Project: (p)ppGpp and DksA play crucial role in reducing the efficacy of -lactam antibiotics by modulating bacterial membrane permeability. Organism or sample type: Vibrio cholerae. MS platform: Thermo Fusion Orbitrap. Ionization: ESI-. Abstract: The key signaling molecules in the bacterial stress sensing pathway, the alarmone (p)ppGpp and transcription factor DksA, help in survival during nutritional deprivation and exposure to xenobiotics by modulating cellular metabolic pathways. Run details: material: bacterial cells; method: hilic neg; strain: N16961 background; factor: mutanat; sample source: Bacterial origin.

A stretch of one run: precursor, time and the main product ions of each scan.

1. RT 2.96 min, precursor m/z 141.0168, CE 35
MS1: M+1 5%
59.0135 : 100%

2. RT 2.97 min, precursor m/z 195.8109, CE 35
53.4568 : 6%
54.2926 : 6%
59.0134 : 15%
59.2703 : 6%
72.1374 : 7%
72.1397 : 6%
110.3511 : 6%
125.3009 : 7%
129.4929 : 6%
147.7201 : 8%
160.8417 : 100%
195.8104 : 21%

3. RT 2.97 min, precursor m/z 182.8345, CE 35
53.8516 : 13%
58.7351 : 12%
61.9880 : 13%
70.8759 : 17%
94.4675 : 12%
99.4921 : 12%
108.9016 : 100%
138.5478 : 14%
141.5647 : 15%
143.8063 : 13%
173.5550 : 52%

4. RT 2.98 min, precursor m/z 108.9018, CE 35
50.7829 : 85%
52.4935 : 100%
70.8619 : 95%
75.5242 : 97%
84.1221 : 96%
89.9134 : 89%
94.6510 : 96%

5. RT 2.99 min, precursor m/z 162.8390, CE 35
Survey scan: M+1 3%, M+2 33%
54.0407 : 15%
61.9878 : 57%
84.9235 : 16%
89.0240 : 17%
162.8384 : 100%

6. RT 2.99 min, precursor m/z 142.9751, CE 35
59.0135 : 100%

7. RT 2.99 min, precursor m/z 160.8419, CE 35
59.0134 : 42%
88.0398 : 24%
89.8858 : 17%
128.9911 : 17%
160.8416 : 100%

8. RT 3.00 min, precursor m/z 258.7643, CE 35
62.0499 : 7%
66.9343 : 6%
83.9177 : 7%
96.9275 : 8%
108.9015 : 100%
110.8986 : 91%
199.1706 : 9%

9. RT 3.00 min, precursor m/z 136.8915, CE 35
61.9879 : 15%
93.0340 : 32%
99.9252 : 36%
136.8913 : 100%

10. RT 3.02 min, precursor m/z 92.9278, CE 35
63.0838 : 50%
65.0140 : 100%
76.9728 : 49%
92.9276 : 64%

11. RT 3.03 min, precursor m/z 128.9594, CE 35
60.3362 : 95%
66.1328 : 83%
69.4887 : 89%
83.9486 : 100%
85.0293 : 86%
97.8762 : 96%
105.4327 : 82%
124.5002 : 92%

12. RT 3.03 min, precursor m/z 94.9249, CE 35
64.9090 : 87%
78.0693 : 100%
